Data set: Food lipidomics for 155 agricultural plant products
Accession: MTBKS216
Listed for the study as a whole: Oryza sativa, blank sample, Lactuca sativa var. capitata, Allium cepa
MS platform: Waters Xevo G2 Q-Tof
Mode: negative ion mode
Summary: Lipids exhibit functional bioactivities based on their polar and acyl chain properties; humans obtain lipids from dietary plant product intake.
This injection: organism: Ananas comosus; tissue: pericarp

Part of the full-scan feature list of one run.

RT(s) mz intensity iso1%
396 1057.795 4.4e2 80
396 884.660 3.3e2 -
397 465.467 4.0e2 -
397 111.009 2.5e2 -
397 771.689 2.7e2 -
397 779.703 2.8e2 -
397 1005.757 2.8e2 -
397 904.697 4.8e2 -
397 320.717 4.0e2 -
397 1061.810 2.3e2 -
397 916.708 2.3e2 -
398 1059.772 6.6e2 63
398 199.802 2.0e2 -
398 696.468 5.4e2 -
398 760.661 3.6e2 -
398 802.547 3.0e2 -
398 1120.721 2.1e2 -
398 981.767 8.2e2 -
398 877.675 4.3e2 -
398 1031.764 4.8e2 -
399 1059.793 6.1e2 -
399 115.004 3.3e2 -
399 123.059 2.4e2 -
399 116.926 2.2e2 -
399 221.845 4.1e2 -
399 1085.777 4.8e2 -
400 139.006 3.0e2 -
400 736.470 2.4e2 -
400 191.017 5.4e2 -
400 197.806 3.3e2 -
400 670.451 3.8e2 -
400 879.679 2.6e2 -
400 101.932 3.4e2 -
400 115.004 3.1e2 -
400 878.670 2.3e2 -
401 1092.741 2.9e2 -
401 571.516 2.7e2 -
401 1106.750 2.2e2 -
401 134.892 2.1e2 -
401 1071.770 2.4e2 -
401 758.473 2.3e2 -
401 101.935 3.5e2 -
401 698.482 2.1e2 -
402 699.498 8.4e2 -
402 1130.783 5.8e2 -
402 940.710 2.8e2 -
402 199.804 2.8e2 -
402 877.677 2.6e2 -
402 137.034 2.2e2 -
402 144.881 7.6e2 -
402 1070.777 5.5e2 -
402 1075.774 5.6e2 39
402 322.714 4.9e2 -
402 142.883 3.6e2 -
402 1131.798 2.2e2 -
403 124.053 2.1e2 -
403 672.466 6.3e2 -
403 1105.733 4.0e2 -
403 1107.691 2.8e2 -
403 1130.807 6.6e2 -
403 199.808 3.3e2 -
403 134.895 2.9e2 -
403 1120.785 2.5e2 -
403 1085.779 3.6e2 -
403 1146.780 2.9e2 -
403 1446.982 2.9e2 -
403 134.039 2.8e2 -
403 1244.798 2.8e2 -
403 571.496 2.0e2 -
404 485.271 3.0e2 -
404 887.700 2.7e2 -
404 123.056 2.1e2 -
404 672.476 6.5e2 -
404 1086.777 3.4e2 -
404 127.052 3.3e2 -
404 109.042 7.9e2 -
404 698.478 6.5e2 -
404 219.845 4.0e2 -
404 1131.818 2.3e2 -
405 121.038 5.0e2 -
405 197.809 5.9e2 -
405 868.669 5.0e2 -
405 696.459 2.8e2 -
405 115.004 4.8e2 -
405 106.042 4.1e2 -
405 696.470 3.9e2 -
405 1009.802 3.6e2 -
405 670.454 3.0e2 -
406 1445.948 8.1e2 91
406 322.720 4.6e2 -
406 191.015 2.4e2 -
406 101.935 3.1e2 -
406 870.617 2.6e2 -
406 1117.804 2.3e2 -
406 734.459 2.0e2 -
406 1118.801 3.3e2 -
406 1102.779 2.0e2 -
407 1447.966 3.5e2 -
407 124.049 4.6e2 -
407 134.037 2.6e2 -
407 159.971 2.3e2 -
407 111.007 2.3e2 -
407 597.489 5.2e2 -
407 139.005 3.8e2 -
407 136.048 2.9e2 -
407 732.440 2.3e2 -
408 868.676 4.6e2 -
408 1092.744 3.1e2 -
408 324.712 2.7e2 -
408 1085.779 2.2e2 -
408 928.714 2.2e2 -
408 157.050 3.5e2 -
408 758.467 3.2e2 -
408 1102.796 3.0e2 -
408 1097.786 3.0e2 77
408 255.827 2.3e2 -
409 322.714 6.8e2 -
409 1133.731 6.4e2 69
409 1118.785 5.1e2 63
409 199.805 4.4e2 -
409 159.977 2.9e2 -
409 1101.787 2.4e2 -
409 430.625 2.2e2 -
410 1096.787 7.0e2 -
410 107.023 2.4e2 -
410 197.806 7.6e2 -
410 1133.725 6.5e2 -
410 1131.735 5.3e2 -
410 669.459 5.6e2 -
410 145.931 3.4e2 -
411 142.880 2.9e2 -
411 219.842 2.7e2 -
411 137.031 4.3e2 -
411 106.039 2.1e2 -
411 1059.811 6.4e2 73
411 195.810 5.8e2 -
412 754.700 2.7e2 -
412 695.459 7.9e2 -
412 700.501 4.0e2 -
412 191.018 3.4e2 -
413 219.847 3.4e2 -
413 133.039 3.3e2 -
413 148.052 3.2e2 -
413 288.750 2.8e2 -
413 1078.759 2.6e2 -
413 1061.795 6.7e2 63
413 299.211 3.9e2 -
413 115.005 4.7e2 -
413 674.485 4.5e2 -
413 173.012 2.6e2 -
413 197.805 6.9e2 -
413 696.463 4.9e2 -
413 300.206 4.7e2 -
414 672.467 5.6e2 -
414 116.929 5.1e2 -
414 693.448 3.6e2 -
414 146.037 3.3e2 -
414 134.034 2.1e2 -
414 619.472 3.0e2 -
415 123.055 2.6e2 -
416 672.476 5.3e2 -
416 322.715 4.9e2 -
416 646.501 2.7e2 -
417 144.880 4.2e2 -
417 134.895 2.8e2 -
419 1049.806 3.4e2 -
419 320.714 5.6e2 -
419 696.472 4.7e2 -
419 698.478 4.2e2 -
419 324.708 3.4e2 -
420 195.806 7.0e2 -
420 130.042 2.8e2 -
420 144.883 6.0e2 -
420 195.811 4.9e2 -
421 882.702 5.7e2 -
421 432.629 2.6e2 -
421 1047.814 3.9e2 53
421 670.449 3.7e2 -
421 700.502 3.6e2 -
421 199.803 4.2e2 -
421 142.882 4.0e2 -
422 1448.998 6.1e2 95
422 133.017 7.1e2 -
422 611.492 4.4e2 -
422 159.977 2.7e2 -
422 221.840 2.6e2 -
422 322.712 6.9e2 -
422 115.004 4.3e2 -
422 173.007 2.7e2 -
422 123.061 2.2e2 -
422 612.507 2.5e2 -
423 669.451 8.1e2 -
423 145.048 2.1e2 -
423 697.476 6.7e2 -
423 674.487 3.9e2 -
423 121.036 5.0e2 -
423 672.467 7.8e2 -
424 669.456 7.7e2 -
424 162.835 3.4e2 -
424 693.443 3.1e2 -
